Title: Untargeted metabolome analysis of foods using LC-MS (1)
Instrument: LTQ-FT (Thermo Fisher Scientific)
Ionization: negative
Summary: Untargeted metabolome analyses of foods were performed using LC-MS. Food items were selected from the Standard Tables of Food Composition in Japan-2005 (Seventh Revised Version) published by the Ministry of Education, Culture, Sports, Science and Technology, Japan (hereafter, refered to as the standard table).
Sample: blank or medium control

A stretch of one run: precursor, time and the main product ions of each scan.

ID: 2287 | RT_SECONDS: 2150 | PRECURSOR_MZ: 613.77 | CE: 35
mz	Rel. Int.
370.09	4
455.08	4
553.98	26
574.88	20
592.75	52
594.17	100
595.44	49
596.43	13
606.74	9
END

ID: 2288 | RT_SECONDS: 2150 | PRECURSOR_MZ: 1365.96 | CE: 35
mz	Rel. Int.
1205.72	100
END

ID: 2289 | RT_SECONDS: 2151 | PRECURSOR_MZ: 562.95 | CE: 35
mz	Rel. Int.
419.30	33
479.41	19
489.25	41
498.94	19
505.04	16
506.71	32
516.82	41
518.56	25
519.52	86
525.70	27
533.36	37
539.69	100
544.54	51
545.17	30
END

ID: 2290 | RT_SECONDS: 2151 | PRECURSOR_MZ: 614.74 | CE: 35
mz	Rel. Int.
392.04	15
397.05	15
525.57	13
535.77	100
537.95	16
541.67	14
551.47	35
570.72	22
591.13	54
593.52	12
595.00	33
596.25	48
596.85	34
614.67	56
END

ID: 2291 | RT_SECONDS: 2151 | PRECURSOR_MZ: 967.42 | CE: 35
mz	Rel. Int.
806.07	26
807.02	67
920.79	100
928.65	13
943.89	13
END

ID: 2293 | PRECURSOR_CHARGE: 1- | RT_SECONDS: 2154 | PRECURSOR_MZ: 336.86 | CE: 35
mz	Rel. Int.
146.84	17
190.90	100
207.35	2
236.96	3
262.65	3
291.12	12
292.77	71
314.90	3
317.11	4
318.93	7
END

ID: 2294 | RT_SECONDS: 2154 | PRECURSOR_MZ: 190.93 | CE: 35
mz	Rel. Int.
146.88	100
173.12	9
END

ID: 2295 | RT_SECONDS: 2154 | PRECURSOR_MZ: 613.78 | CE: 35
mz	Rel. Int.
307.05	14
466.79	27
507.03	40
525.35	11
545.60	32
567.96	61
569.92	19
582.80	38
590.22	96
595.39	100
END

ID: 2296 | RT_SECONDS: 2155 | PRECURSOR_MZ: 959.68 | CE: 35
mz	Rel. Int.
913.59	43
927.69	58
945.81	100
959.87	54
END

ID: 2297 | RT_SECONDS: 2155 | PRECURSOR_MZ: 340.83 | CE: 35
mz	Rel. Int.
102.86	5
207.26	5
240.77	4
247.98	9
249.19	5
254.94	4
256.27	4
294.90	69
296.84	100
297.44	5
302.02	5
311.19	4
321.14	5
322.80	31
END

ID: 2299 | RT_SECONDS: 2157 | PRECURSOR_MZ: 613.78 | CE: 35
mz	Rel. Int.
367.98	55
425.12	32
467.35	28
476.78	62
484.44	60
509.55	32
512.00	19
517.07	35
552.19	100
557.24	17
561.45	87
569.60	61
576.91	30
595.97	52
END

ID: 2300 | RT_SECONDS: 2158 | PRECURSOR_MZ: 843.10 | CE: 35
mz	Rel. Int.
393.97	17
415.04	32
604.84	21
663.82	13
701.40	14
728.17	78
754.36	26
778.60	15
796.89	100
812.15	58
822.00	36
824.25	21
836.57	15
END
